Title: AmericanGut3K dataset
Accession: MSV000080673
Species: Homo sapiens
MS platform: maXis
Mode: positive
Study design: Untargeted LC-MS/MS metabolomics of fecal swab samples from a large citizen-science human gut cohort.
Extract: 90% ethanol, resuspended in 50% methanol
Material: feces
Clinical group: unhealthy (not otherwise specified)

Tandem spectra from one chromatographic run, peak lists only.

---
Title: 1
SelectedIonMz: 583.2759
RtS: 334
peakList:
- {mz: 131.0779, intensity: 7}
- {mz: 133.1017, intensity: 8}
- {mz: 201.1649, intensity: 7}
- {mz: 343.1926, intensity: 7}
- {mz: 401.2304, intensity: 12}
- {mz: 461.2476, intensity: 9}
- {mz: 521.2748, intensity: 14}
- {mz: 523.2479, intensity: 19}
- {mz: 581.2942, intensity: 68}
- {mz: 583.2710, intensity: 100}

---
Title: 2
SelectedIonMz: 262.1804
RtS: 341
peakList:
- {mz: 150.8560, intensity: 2}
- {mz: 154.9423, intensity: 2}
- {mz: 159.0859, intensity: 2}
- {mz: 172.0772, intensity: 2}
- {mz: 214.1240, intensity: 5}
- {mz: 229.1461, intensity: 32}
- {mz: 230.1502, intensity: 5}
- {mz: 244.1691, intensity: 40}
- {mz: 245.1698, intensity: 10}
- {mz: 262.1794, intensity: 100}

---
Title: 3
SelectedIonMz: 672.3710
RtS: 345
peakList:
- {mz: 157.1040, intensity: 8}
- {mz: 162.0778, intensity: 57}
- {mz: 247.0540, intensity: 8}
- {mz: 339.2889, intensity: 100}
- {mz: 340.2947, intensity: 32}
- {mz: 419.2453, intensity: 7}
- {mz: 609.2943, intensity: 9}
- {mz: 669.3104, intensity: 25}
- {mz: 670.3036, intensity: 18}
- {mz: 672.3740, intensity: 75}

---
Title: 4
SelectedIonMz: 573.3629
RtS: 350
peakList:
- {mz: 133.0878, intensity: 7}
- {mz: 177.1101, intensity: 5}
- {mz: 242.2045, intensity: 8}
- {mz: 459.2844, intensity: 4}
- {mz: 494.3347, intensity: 6}
- {mz: 499.2910, intensity: 6}
- {mz: 515.3488, intensity: 5}
- {mz: 555.4103, intensity: 5}
- {mz: 571.3762, intensity: 5}
- {mz: 573.3599, intensity: 100}

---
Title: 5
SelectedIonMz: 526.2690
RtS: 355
peakList:
- {mz: 119.0878, intensity: 12}
- {mz: 133.1024, intensity: 14}
- {mz: 147.1189, intensity: 26}
- {mz: 203.1806, intensity: 23}
- {mz: 345.2037, intensity: 49}
- {mz: 405.2231, intensity: 42}
- {mz: 465.2463, intensity: 100}
- {mz: 466.2509, intensity: 13}
- {mz: 523.2897, intensity: 20}
- {mz: 526.2706, intensity: 84}

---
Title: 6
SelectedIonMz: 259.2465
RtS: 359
peakList:
- {mz: 86.0639, intensity: 4}
- {mz: 109.1005, intensity: 3}
- {mz: 129.0606, intensity: 3}
- {mz: 212.2357, intensity: 23}
- {mz: 230.2489, intensity: 100}
- {mz: 231.2470, intensity: 15}
- {mz: 240.2332, intensity: 46}
- {mz: 240.8086, intensity: 4}
- {mz: 241.2359, intensity: 8}
- {mz: 259.2442, intensity: 32}

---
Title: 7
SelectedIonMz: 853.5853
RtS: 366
peakList:
- {mz: 117.0924, intensity: 3}
- {mz: 133.0878, intensity: 2}
- {mz: 177.1124, intensity: 2}
- {mz: 385.1747, intensity: 2}
- {mz: 495.3097, intensity: 2}
- {mz: 793.3683, intensity: 2}
- {mz: 849.6341, intensity: 3}
- {mz: 850.6064, intensity: 3}
- {mz: 851.5303, intensity: 5}
- {mz: 853.5820, intensity: 100}

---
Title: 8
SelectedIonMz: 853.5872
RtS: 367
peakList:
- {mz: 89.0623, intensity: 3}
- {mz: 117.0902, intensity: 3}
- {mz: 166.0908, intensity: 2}
- {mz: 175.1335, intensity: 2}
- {mz: 178.1249, intensity: 2}
- {mz: 849.6326, intensity: 3}
- {mz: 850.5437, intensity: 2}
- {mz: 850.6336, intensity: 3}
- {mz: 851.5367, intensity: 2}
- {mz: 853.5840, intensity: 100}

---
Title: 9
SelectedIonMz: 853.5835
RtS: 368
peakList:
- {mz: 133.0863, intensity: 1}
- {mz: 169.1285, intensity: 1}
- {mz: 175.1313, intensity: 1}
- {mz: 447.2916, intensity: 1}
- {mz: 673.3174, intensity: 1}
- {mz: 793.3837, intensity: 2}
- {mz: 849.6279, intensity: 2}
- {mz: 850.6272, intensity: 2}
- {mz: 851.5378, intensity: 1}
- {mz: 853.5847, intensity: 100}

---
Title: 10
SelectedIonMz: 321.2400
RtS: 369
peakList:
- {mz: 127.0746, intensity: 11}
- {mz: 157.0913, intensity: 5}
- {mz: 213.1214, intensity: 8}
- {mz: 262.1089, intensity: 5}
- {mz: 262.2226, intensity: 5}
- {mz: 263.2319, intensity: 11}
- {mz: 264.2460, intensity: 12}
- {mz: 272.1186, intensity: 5}
- {mz: 319.2161, intensity: 8}
- {mz: 321.2387, intensity: 100}

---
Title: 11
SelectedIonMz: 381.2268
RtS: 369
peakList:
- {mz: 82.9466, intensity: 8}
- {mz: 91.0529, intensity: 7}
- {mz: 97.1025, intensity: 7}
- {mz: 195.0435, intensity: 7}
- {mz: 208.1080, intensity: 7}
- {mz: 209.7917, intensity: 9}
- {mz: 321.2051, intensity: 20}
- {mz: 341.2132, intensity: 32}
- {mz: 379.2832, intensity: 12}
- {mz: 381.2223, intensity: 100}

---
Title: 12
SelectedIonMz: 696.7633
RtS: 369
peakList:
- {mz: 89.0611, intensity: 57}
- {mz: 133.0873, intensity: 67}
- {mz: 144.0777, intensity: 28}
- {mz: 255.2114, intensity: 40}
- {mz: 577.2997, intensity: 41}
- {mz: 637.3199, intensity: 79}
- {mz: 638.3199, intensity: 31}
- {mz: 694.7715, intensity: 41}
- {mz: 695.1077, intensity: 57}
- {mz: 696.7600, intensity: 100}
